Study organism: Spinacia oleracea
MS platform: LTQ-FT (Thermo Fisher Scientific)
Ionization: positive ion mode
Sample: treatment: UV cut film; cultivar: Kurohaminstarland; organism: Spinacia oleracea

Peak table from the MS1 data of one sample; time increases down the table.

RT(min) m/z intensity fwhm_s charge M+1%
33.77 614.265 1.6e4 21 - -
33.77 394.896 1.5e4 25 - -
33.77 789.765 1.3e4 34 - -
33.77 502.585 1.0e4 12 - -
33.80 350.117 2.4e4 11 - -
33.83 789.781 1.6e4 11 - -
33.83 368.571 1.0e4 14 - -
33.86 236.184 2.7e4 14 - -
33.89 541.282 2.4e4 16 - -
33.89 665.391 1.9e4 11 1 48
33.89 614.284 1.6e4 9 - -
33.89 552.856 1.5e4 9 - -
33.89 921.399 1.0e4 38 - -
33.89 425.276 9.9e3 11 - -
33.89 304.640 7.5e3 11 - -
33.98 236.184 2.2e4 19 - -
33.98 394.886 1.2e4 23 - -
33.98 425.261 1.1e4 32 - -
33.98 368.561 8.0e3 30 - -
34.01 308.001 1.3e4 30 - -
34.04 502.570 9.8e3 29 - -
34.07 551.353 1.4e4 137 - -
34.07 309.998 1.3e4 11 - -
34.07 614.242 1.1e4 11 - -
34.07 308.002 1.1e4 19 - -
34.07 378.030 8.4e3 92 - -
34.07 541.615 8.1e3 30 - -
34.07 304.640 7.7e3 47 - -
34.10 541.282 2.2e4 23 - -
34.10 789.750 1.4e4 20 - -
34.10 1382.022 9.8e3 16 - -
34.10 1105.633 9.7e3 27 - -
34.13 361.092 2.1e4 5 - -
34.13 691.035 1.7e4 21 - -
34.13 552.832 1.5e4 39 - -
34.13 394.881 1.2e4 10 - -
34.13 502.577 1.1e4 37 - -
34.13 368.556 7.4e3 10 - -
34.16 502.583 7.8e3 10 - -
34.19 614.261 1.2e4 11 - -
34.19 681.126 9.2e3 9 - -
34.25 381.036 1.1e4 39 - -
34.28 812.444 2.2e4 9 1 48
34.28 930.509 1.5e4 11 1 47
34.31 691.071 1.9e4 22 - -
34.31 614.287 1.9e4 20 - -
34.31 663.376 1.7e4 9 1 45
34.31 789.794 1.4e4 15 - -
34.31 921.421 1.1e4 16 - -
34.31 1105.701 1.1e4 7 - -
34.31 394.906 9.7e3 11 - -
34.31 502.605 9.6e3 11 - -
34.31 460.722 8.7e3 17 - -
34.31 382.030 7.7e3 49 - -
34.34 551.353 1.3e4 14 - -
34.37 1276.674 1.3e4 13 2 235
34.40 649.396 2.7e4 11 1 41
34.40 1276.924 2.0e4 11 2 104
34.40 309.998 1.2e4 33 - -
34.40 448.247 9.8e3 7 - -
34.43 552.853 1.7e4 31 - -
34.43 394.900 1.5e4 16 - -
34.43 425.277 1.4e4 18 - -
34.43 308.001 1.3e4 13 - -
34.43 460.715 1.2e4 18 - -
34.43 502.596 1.2e4 33 - -
34.43 798.465 1.0e4 7 - -
34.43 368.574 9.4e3 18 - -
34.46 614.260 1.9e4 11 - -
34.46 691.040 1.9e4 17 - -
34.46 552.836 1.6e4 9 - -
34.46 394.887 1.3e4 13 - -
34.46 460.699 1.1e4 9 - -
34.46 1105.653 9.9e3 11 - -
34.46 368.561 8.3e3 9 - -
34.49 839.372 2.6e4 35 - -
34.49 789.780 1.2e4 31 - -
34.49 812.420 1.2e4 37 - -
34.49 394.905 7.6e3 9 - -
34.52 691.059 1.6e4 35 - -
34.52 394.895 1.1e4 24 - -
34.55 843.421 7.5e3 24 - -
34.58 551.353 1.4e4 82 - -
34.58 691.030 1.3e4 15 - -
34.58 840.376 1.2e4 46 - -
34.58 425.255 7.9e3 11 - -
34.61 350.117 2.4e4 114 - -
34.61 615.405 7.7e3 118 - -
34.64 425.267 8.7e3 9 - -
34.67 842.420 1.8e4 33 - -
34.67 839.430 1.7e4 9 1 45
34.74 309.998 1.2e4 11 - -
34.77 614.284 1.2e4 13 - -
34.80 541.282 2.1e4 39 - -
34.80 711.157 1.0e4 11 1 36
34.80 394.904 7.9e3 17 - -
34.83 614.265 1.6e4 20 - -
34.86 691.046 1.6e4 7 - -
34.86 789.764 1.2e4 13 - -
34.86 394.890 1.0e4 9 - -
34.86 921.387 8.4e3 11 - -
34.89 308.001 1.3e4 40 - -
34.89 552.838 1.3e4 9 - -
34.89 309.998 1.2e4 7 - -
34.89 425.263 9.5e3 17 - -
34.92 552.860 1.6e4 16 - -
34.92 789.793 1.3e4 33 - -
34.92 394.900 1.2e4 31 - -
34.92 502.599 1.0e4 22 - -
34.92 368.573 8.6e3 31 - -
34.92 1105.696 8.5e3 24 - -
34.95 502.590 9.6e3 16 - -
34.95 1105.667 8.9e3 42 - -
34.95 541.616 8.3e3 31 - -
34.98 614.273 1.6e4 16 - -
34.98 552.846 1.3e4 18 - -
34.98 789.776 1.2e4 23 - -
35.01 1237.692 1.4e4 11 3 245
35.01 1382.070 9.5e3 44 - -
35.01 280.155 7.9e3 9 - -
35.04 236.184 2.2e4 36 - -
35.04 614.256 1.1e4 5 - -
35.04 552.830 9.3e3 13 - -
35.07 381.036 1.3e4 103 - -
35.07 681.147 1.3e4 11 1 44
35.07 460.716 8.4e3 14 - -
35.10 309.998 1.4e4 11 - -
35.13 1141.661 9.3e3 86 - -
35.13 382.030 8.4e3 103 - -
35.19 541.282 2.8e4 20 - -
35.19 378.030 8.1e3 33 - -
35.25 309.998 1.3e4 16 - -
35.31 614.260 1.8e4 11 - -
35.31 552.835 1.7e4 11 - -
35.31 447.251 1.2e4 38 1 30
35.31 502.577 1.2e4 13 - -
35.31 541.617 8.2e3 38 - -
35.34 304.640 8.0e3 40 - -
35.37 691.028 1.4e4 11 - -
35.37 308.001 1.3e4 22 - -
35.37 552.826 1.2e4 13 - -
35.37 425.253 9.5e3 11 - -
35.37 921.363 8.6e3 13 - -
35.37 502.570 8.5e3 7 - -
35.37 1382.015 8.4e3 15 - -
35.40 789.746 1.2e4 7 - -
35.43 541.282 2.0e4 25 - -
35.43 490.293 1.4e4 11 - -
35.49 691.054 1.7e4 9 - -
35.49 921.398 8.4e3 7 - -
35.52 617.421 9.7e3 11 1 40
35.52 502.610 8.3e3 9 - -
35.52 614.287 7.6e3 13 - -
35.58 691.041 1.7e4 18 - -
35.58 614.260 1.5e4 15 - -
35.58 552.836 1.4e4 27 - -
35.58 394.883 1.1e4 11 - -
35.58 425.260 9.8e3 27 - -
35.58 1105.636 9.1e3 31 - -
35.58 921.379 8.8e3 25 - -
35.62 649.396 1.9e4 9 1 41
35.62 834.542 8.2e3 58 - -
35.71 1125.688 1.6e4 75 - -
35.71 308.001 1.4e4 11 - -
35.74 614.249 8.1e3 11 - -
35.77 541.281 2.0e4 9 - -
35.77 304.640 7.7e3 13 - -
35.80 552.850 1.2e4 9 - -
35.80 502.592 7.9e3 17 - -
35.86 541.617 8.9e3 30 - -
35.89 691.055 1.8e4 28 - -
35.89 765.443 1.7e4 11 1 43
35.92 1105.668 9.4e3 24 - -
35.92 839.440 9.1e3 13 3 108
35.92 663.375 7.5e3 13 1 49
35.95 350.117 2.2e4 33 - -
35.98 236.184 2.2e4 35 - -
36.04 541.282 2.5e4 29 - -
36.04 552.819 1.3e4 12 - -
36.04 394.873 1.2e4 8 - -
36.04 425.251 1.1e4 11 - -
36.08 308.001 1.5e4 14 - -
36.08 1461.768 1.5e4 10 - -
36.08 1461.434 1.1e4 10 - -
36.08 1092.016 7.8e3 10 2 84
36.11 552.833 1.8e4 28 - -
36.11 1382.036 1.2e4 33 - -
36.11 1294.666 1.0e4 12 - -
36.11 1294.418 9.8e3 8 - -
36.18 827.428 1.9e4 35 - -
36.18 502.571 1.3e4 40 - -
36.18 921.369 1.3e4 20 - -
36.18 617.422 8.9e3 10 - -
36.18 368.559 8.6e3 30 - -
36.21 691.037 2.0e4 30 - -
36.21 809.368 1.3e4 29 - -
36.21 825.380 1.1e4 6 - -
36.21 404.697 8.6e3 27 2 41
36.25 552.840 2.0e4 18 - -
36.25 394.892 1.1e4 12 - -
36.25 425.268 9.8e3 22 - -
36.28 225.796 2.9e4 10 3 26
36.28 1335.738 2.9e4 10 - -
36.28 1485.770 2.8e4 10 1 92
36.28 614.248 1.9e4 34 - -
36.28 715.332 1.8e4 12 1 40
36.28 1120.733 1.7e4 36 - -
36.28 338.693 1.7e4 10 - -
36.28 736.414 1.6e4 10 - -
36.28 610.213 1.4e4 18 - -
36.28 460.691 1.1e4 18 - -
36.28 368.555 9.7e3 18 - -
36.28 1026.488 9.2e3 12 1 66
36.28 696.349 8.5e3 12 - -
36.28 378.030 8.4e3 53 - -
36.28 1052.409 8.1e3 10 - -
36.28 425.244 8.1e3 27 - -
36.31 699.358 1.9e4 12 1 33
36.31 1148.604 1.8e4 10 2 121
36.31 309.998 1.8e4 63 - -
36.31 394.882 1.4e4 35 - -
36.31 612.210 1.2e4 39 1 33
36.31 677.397 1.2e4 10 - -
36.31 747.429 9.3e3 10 - -
36.31 1499.749 8.9e3 10 - -
36.31 704.336 7.6e3 8 2 106
36.34 614.259 2.5e4 31 - -
36.34 691.045 2.5e4 18 - -
36.34 425.261 1.5e4 35 - -
36.34 1132.743 1.5e4 62 - -
36.34 460.696 1.5e4 34 - -
36.34 502.578 1.5e4 25 - -
36.34 394.886 1.5e4 36 - -
36.34 308.001 1.3e4 12 - -
36.34 189.017 7.7e3 62 - -
36.34 345.526 7.4e3 26 - -
36.38 691.015 1.7e4 16 - -
36.38 614.238 1.7e4 18 - -
36.42 1221.604 7.4e3 23 2 106
36.45 840.403 2.6e4 24 1 43
36.45 350.117 2.3e4 22 - -
36.45 266.233 1.6e4 18 - -
36.52 236.184 2.4e4 8 - -
36.52 249.206 1.6e4 24 - -
36.52 378.030 8.3e3 12 - -
36.52 925.023 7.4e3 8 - -
36.55 381.036 1.1e4 38 - -
36.55 394.876 8.3e3 14 - -
36.59 387.181 1.7e4 8 - -
36.59 766.207 8.8e3 10 1 41
36.59 551.855 7.7e3 33 - -
36.62 762.213 3.1e4 12 1 45
36.62 404.207 8.9e3 8 - -
36.62 541.617 8.5e3 14 - -
36.74 798.466 9.7e3 11 1 48
36.77 304.640 7.6e3 13 - -
36.81 309.998 1.4e4 18 1 17
36.81 425.274 1.1e4 27 - -
36.81 541.617 8.5e3 13 - -
36.84 483.272 1.3e4 32 - -
36.84 470.358 8.1e3 46 - -
36.87 1095.567 1.8e4 11 1 77
36.87 325.238 1.1e4 9 - -
36.90 308.001 1.5e4 34 - -
36.90 381.036 1.2e4 39 - -
36.90 378.030 7.8e3 27 - -
36.93 1163.661 2.8e4 7 - -
36.93 691.058 2.2e4 27 - -
36.93 1180.688 1.9e4 9 - -
36.93 789.776 1.7e4 28 - -
36.93 394.897 1.5e4 28 - -
36.93 1105.676 1.3e4 15 - -
36.93 921.406 1.3e4 11 - -
36.93 460.713 1.2e4 20 - -
36.93 497.312 1.0e4 9 - -
36.96 699.358 3.1e4 12 1 43
36.96 614.243 2.9e4 7 - -
36.96 691.025 2.8e4 14 - -
36.96 736.413 2.8e4 11 1 50
36.96 1148.602 2.6e4 13 2 127
36.96 552.830 2.4e4 6 - -
36.96 552.821 2.3e4 18 - -
36.96 789.741 2.3e4 11 - -
36.96 715.332 2.3e4 14 - -
36.96 502.565 1.9e4 15 - -
36.96 394.871 1.8e4 13 - -
36.96 394.883 1.8e4 14 - -
36.96 460.688 1.6e4 19 - -
36.96 425.244 1.6e4 14 - -
36.96 460.679 1.3e4 11 - -
36.96 677.397 1.3e4 9 - -
36.96 425.250 1.3e4 18 - -
36.96 1026.485 1.3e4 14 1 62
36.96 368.558 1.2e4 20 - -
36.96 1052.409 9.1e3 9 - -
36.96 223.469 8.2e3 13 - -
36.99 614.276 2.1e4 25 - -
36.99 460.699 2.1e4 14 - -
36.99 338.693 1.9e4 9 2 28
36.99 502.591 1.7e4 16 - -
36.99 425.256 1.5e4 14 - -
36.99 502.572 1.5e4 12 - -
36.99 394.878 1.5e4 16 - -
36.99 747.430 1.5e4 11 - -
36.99 761.445 1.4e4 11 - -
36.99 1054.407 1.2e4 12 - -
36.99 368.553 1.1e4 16 - -
36.99 345.520 7.6e3 14 - -
36.99 1353.662 7.5e3 7 1 56
37.02 1382.046 2.4e4 16 - -
37.02 394.887 2.4e4 18 - -
37.02 1105.650 2.4e4 16 - -
37.02 502.581 2.3e4 18 - -
37.02 921.382 2.3e4 12 - -
37.02 425.262 2.3e4 16 - -
37.02 368.561 1.7e4 18 - -
37.02 345.524 1.2e4 12 - -
37.02 345.530 9.5e3 16 - -
37.02 963.039 9.2e3 19 - -
37.02 347.200 9.1e3 11 - -
37.02 254.086 8.2e3 10 - -
37.02 382.030 7.7e3 53 - -
37.05 861.360 2.0e4 14 1 76
37.05 308.001 1.5e4 30 - -
37.05 345.528 9.2e3 18 - -
37.07 552.844 3.1e4 9 - -
37.07 394.891 2.5e4 16 - -
37.07 425.267 2.1e4 14 - -
37.07 460.705 1.9e4 10 - -
37.07 368.565 1.6e4 14 - -
37.13 309.998 1.2e4 15 - -
37.13 789.781 8.2e3 7 - -
37.19 541.281 2.4e4 19 - -
37.21 963.297 1.5e4 33 - -
37.24 541.616 1.1e4 32 - -
37.24 470.358 7.5e3 7 - -
37.27 963.047 1.7e4 15 2 73
37.27 382.030 7.5e3 30 - -
37.33 691.057 1.6e4 21 - -
37.33 614.277 1.6e4 7 - -
37.33 789.777 1.3e4 21 - -
37.33 502.591 9.8e3 14 - -
37.33 394.892 9.5e3 16 - -
37.36 1382.080 9.7e3 53 - -
37.36 1105.675 9.6e3 42 - -
37.36 460.714 9.6e3 32 - -
37.39 552.838 1.6e4 14 - -
37.39 309.998 1.2e4 25 - -
37.39 368.563 7.7e3 12 - -
37.42 691.018 1.2e4 12 - -
37.42 614.242 1.2e4 11 - -
37.42 325.237 9.7e3 9 - -
37.42 394.872 8.6e3 16 - -
37.42 425.246 7.4e3 11 - -
37.45 599.411 2.9e4 12 1 42
37.45 1095.568 1.0e4 11 1 68
37.48 394.879 8.7e3 22 - -
37.54 350.117 2.2e4 25 1 25
37.60 236.184 2.2e4 20 - -
37.60 552.830 1.3e4 22 - -
37.63 364.321 1.9e4 9 1 19
37.63 447.251 1.8e4 36 - -
37.63 614.253 1.5e4 18 - -
37.63 502.576 8.9e3 18 - -
37.63 426.262 8.1e3 11 - -
37.63 425.253 7.8e3 13 - -
37.63 460.693 7.7e3 16 - -
37.63 824.380 7.5e3 24 1 38
37.69 615.405 2.2e4 15 1 40
37.69 394.893 1.1e4 31 - -
37.72 551.353 1.6e4 81 2 73
37.72 552.846 1.3e4 36 - -
37.72 425.268 9.7e3 40 - -
37.72 502.588 9.6e3 18 - -
37.72 376.033 7.5e3 9 - -
37.75 824.408 1.7e4 20 1 42
37.84 236.184 2.4e4 7 - -
37.84 614.278 1.7e4 9 - -
37.84 552.852 1.4e4 9 - -
37.84 309.998 1.4e4 11 - -
37.84 394.897 1.2e4 9 - -
37.84 502.594 1.2e4 11 - -
37.84 425.273 1.1e4 9 - -
37.84 460.710 1.0e4 17 - -
37.88 541.616 9.6e3 50 - -
37.91 691.034 1.3e4 5 - -
37.96 502.605 9.7e3 8 - -
37.99 691.070 1.7e4 22 - -
37.99 614.286 1.7e4 22 - -
37.99 552.859 1.5e4 15 - -
37.99 394.902 1.4e4 13 - -
37.99 789.788 1.3e4 11 - -
37.99 425.278 1.1e4 18 - -
37.99 1105.688 9.8e3 11 - -
37.99 470.358 8.3e3 49 - -
38.02 951.550 2.6e4 8 1 50
38.02 238.138 2.1e4 10 - -
38.02 158.762 1.1e4 8 - -
38.04 614.270 1.5e4 10 - -
38.04 552.843 1.3e4 8 - -
